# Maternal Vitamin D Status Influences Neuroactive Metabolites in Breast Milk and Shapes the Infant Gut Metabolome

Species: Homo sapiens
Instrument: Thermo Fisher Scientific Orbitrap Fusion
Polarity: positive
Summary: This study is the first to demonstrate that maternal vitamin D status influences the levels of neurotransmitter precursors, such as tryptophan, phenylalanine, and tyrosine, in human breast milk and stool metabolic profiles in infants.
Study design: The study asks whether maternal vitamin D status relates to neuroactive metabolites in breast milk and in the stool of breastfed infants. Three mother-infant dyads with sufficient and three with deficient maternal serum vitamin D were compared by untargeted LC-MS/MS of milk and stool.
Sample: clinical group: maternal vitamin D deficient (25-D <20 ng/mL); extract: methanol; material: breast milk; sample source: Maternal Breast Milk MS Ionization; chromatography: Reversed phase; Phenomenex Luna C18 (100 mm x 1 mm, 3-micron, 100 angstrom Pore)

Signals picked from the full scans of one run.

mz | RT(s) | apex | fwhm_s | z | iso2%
371.3354 | 632 | 2.9e4 | 3 | - | -
372.3036 | 632 | 2.1e4 | 5 | - | -
371.3310 | 632 | 6.9e4 | 3 | - | -
181.0720 | 633 | 1.7e4 | 9 | - | -
285.2101 | 634 | 7.0e4 | 10 | - | -
529.8024 | 634 | 2.7e4 | 10 | - | -
474.2685 | 634 | 2.1e4 | 8 | - | -
129.0546 | 634 | 1.1e5 | 2 | - | -
242.0110 | 635 | 2.0e4 | 50 | - | -
371.3475 | 635 | 1.4e4 | 9 | - | -
371.2636 | 636 | 1.5e4 | 5 | - | -
371.3003 | 636 | 7.0e4 | 6 | 1 | -
530.3039 | 637 | 2.0e4 | 8 | - | -
326.0376 | 638 | 1.6e4 | 7 | - | -
371.2890 | 638 | 1.6e4 | 2 | - | -
371.3357 | 639 | 3.8e4 | 5 | - | -
467.2607 | 640 | 2.6e4 | 8 | - | -
135.1016 | 641 | 1.8e4 | 78 | - | -
371.3409 | 641 | 1.7e4 | 15 | - | -
371.2929 | 642 | 1.6e4 | 4 | - | -
298.1859 | 643 | 2.0e4 | 13 | - | -
253.1282 | 644 | 1.8e4 | 12 | - | -
372.3040 | 645 | 1.7e4 | 12 | - | -
209.1384 | 648 | 2.6e4 | 13 | - | -
371.3007 | 649 | 7.1e4 | 14 | - | -
254.1962 | 649 | 2.5e4 | 11 | - | -
179.0638 | 649 | 1.7e4 | 7 | - | -
571.3077 | 649 | 1.3e4 | 11 | 3 | -
371.3654 | 650 | 1.6e4 | 10 | - | -
549.0483 | 651 | 1.4e4 | 13 | - | -
548.7978 | 651 | 1.3e4 | 11 | 2 | -
586.8237 | 653 | 1.4e4 | 8 | 2 | -
371.3670 | 653 | 1.4e4 | 7 | - | -
413.1412 | 654 | 4.3e4 | 8 | 1 | -
379.2211 | 654 | 1.5e4 | 8 | - | -
371.2608 | 657 | 1.2e4 | 3 | - | -
171.1015 | 658 | 1.4e4 | 4 | - | -
268.1754 | 658 | 1.4e4 | 15 | - | -
372.3034 | 660 | 1.7e4 | 3 | - | -
223.1176 | 660 | 1.5e4 | 19 | - | -
371.3437 | 661 | 1.4e4 | 4 | - | -
173.0808 | 662 | 1.2e4 | 4 | - | -
305.1570 | 664 | 5.4e4 | 10 | 1 | -
371.3689 | 665 | 1.7e4 | 10 | - | -
247.1441 | 666 | 4.5e4 | 7 | 1 | -
203.6499 | 666 | 1.7e4 | 10 | - | -
371.3006 | 667 | 7.5e4 | 25 | 1 | -
369.3190 | 668 | 1.4e4 | 10 | - | -
371.2641 | 668 | 1.8e4 | 15 | - | -
598.8274 | 671 | 1.2e4 | 11 | - | -
598.3259 | 673 | 1.8e4 | 9 | - | -
412.2539 | 673 | 1.3e4 | 13 | - | -
297.1543 | 673 | 1.7e4 | 8 | - | -
314.1809 | 673 | 1.4e4 | 9 | - | -
165.9829 | 674 | 1.2e4 | 15 | - | -
342.2122 | 674 | 2.2e4 | 11 | - | -
373.2695 | 674 | 2.1e4 | 10 | - | -
371.3330 | 675 | 4.1e4 | 10 | - | -
238.1801 | 675 | 1.5e4 | 8 | - | -
636.3574 | 676 | 2.7e4 | 12 | 2 | -
367.1965 | 676 | 1.5e4 | 9 | - | -
372.3025 | 677 | 1.5e4 | 4 | - | -
572.3287 | 677 | 3.2e4 | 9 | 2 | -
298.2223 | 678 | 5.6e4 | 10 | - | -
253.1645 | 679 | 5.5e4 | 10 | - | -
275.1465 | 680 | 1.2e4 | 9 | - | -
371.3007 | 680 | 6.8e4 | 5 | 1 | -
371.3432 | 681 | 1.4e4 | 13 | - | -
232.9801 | 681 | 2.1e4 | 221 | - | -
204.0889 | 681 | 1.2e4 | 6 | - | -
371.3648 | 682 | 2.5e4 | 10 | - | -
143.0396 | 682 | 2.2e4 | 15 | - | -
371.2903 | 682 | 2.0e4 | 17 | - | -
155.9935 | 682 | 1.3e4 | 29 | - | -
115.9641 | 683 | 1.1e5 | 174 | - | -
182.9852 | 683 | 1.1e5 | 639 | - | -
176.9719 | 683 | 7.4e4 | 340 | - | -
158.0029 | 683 | 5.8e4 | 392 | - | -
114.9716 | 683 | 4.7e4 | 251 | - | -
236.9386 | 683 | 3.5e4 | 292 | - | -
516.2376 | 683 | 2.1e4 | 14 | - | -
171.1016 | 683 | 1.5e4 | 26 | - | -
238.9277 | 683 | 1.3e4 | 13 | - | -
371.4013 | 683 | 1.3e4 | 24 | - | -
354.1362 | 683 | 2.0e4 | 226 | - | -
371.3271 | 683 | 1.0e5 | 6 | - | -
349.1833 | 683 | 8.8e4 | 8 | - | -
146.9613 | 683 | 4.2e4 | 354 | - | -
374.2281 | 683 | 2.3e4 | 7 | - | -
254.9492 | 683 | 1.4e4 | 4 | - | -
130.9665 | 684 | 3.0e4 | 362 | - | -
148.9770 | 684 | 2.5e4 | 311 | - | -
120.0236 | 684 | 1.4e4 | 307 | - | -
393.2903 | 684 | 1.3e4 | 5 | - | -
328.1601 | 685 | 3.0e4 | 7 | - | -
111.9684 | 685 | 2.6e4 | 389 | - | -
365.1573 | 685 | 2.6e4 | 8 | - | -
125.9863 | 685 | 2.1e4 | 48 | - | -
371.2926 | 685 | 1.9e4 | 5 | - | -
185.1172 | 685 | 1.8e4 | 43 | - | -
